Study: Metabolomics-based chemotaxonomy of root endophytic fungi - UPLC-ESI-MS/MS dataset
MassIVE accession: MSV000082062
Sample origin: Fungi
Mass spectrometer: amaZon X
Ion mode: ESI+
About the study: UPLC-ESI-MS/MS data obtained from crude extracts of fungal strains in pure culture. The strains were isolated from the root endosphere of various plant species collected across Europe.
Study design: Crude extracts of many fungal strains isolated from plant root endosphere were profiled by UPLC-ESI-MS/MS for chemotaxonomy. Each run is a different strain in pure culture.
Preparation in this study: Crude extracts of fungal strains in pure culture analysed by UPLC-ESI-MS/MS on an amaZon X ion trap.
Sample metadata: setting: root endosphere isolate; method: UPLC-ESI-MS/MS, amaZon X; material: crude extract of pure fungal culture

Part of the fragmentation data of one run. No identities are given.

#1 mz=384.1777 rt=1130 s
214.219  4;
216.021  32;
217.113  4;
229.942  9;
242.115  4;
244.051  14;
257.867  9;
258.065  5;
274.241  4;
281.003  6;
284.145  10;
296.132  4;
300.049  6;
336.799  4;
358.241  4;
364.304  4;
366.158  100;
367.162  15

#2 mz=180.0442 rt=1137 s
119.084  12;
149.959  12;
151.107  12;
152.959  19;
158.884  42;
159.900  100;
161.866  5;
177.869  6

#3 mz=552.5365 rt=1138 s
361.813  100;
455.185  15;
473.329  18;
489.944  28;
491.151  25;
491.919  37;
492.449  32;
493.202  32;
493.593  15;
495.389  23;
496.211  15;
498.041  15;
499.501  15;
521.508  17;
523.311  16;
523.546  15;
527.990  20;
530.937  15

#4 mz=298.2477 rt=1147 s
180.012  58;
180.979  7;
182.018  3;
279.144  7;
280.035  100;
281.040  11

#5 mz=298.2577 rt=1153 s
152.994  5;
180.041  58;
180.999  10;
182.018  6;
278.957  3;
280.039  100;
281.108  5

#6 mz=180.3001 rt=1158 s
140.053  88;
148.053  63;
153.012  100;
155.834  47;
160.024  98;
160.981  36;
161.855  60;
164.042  27

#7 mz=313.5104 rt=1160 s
103.037  17;
109.140  100;
110.140  27;
130.084  24;
135.116  53;
172.147  44;
173.147  32;
197.959  43;
206.053  16;
239.197  93;
256.086  51;
257.178  35;
260.865  23;
267.022  20;
278.022  15;
284.146  16;
296.241  46;
297.129  63
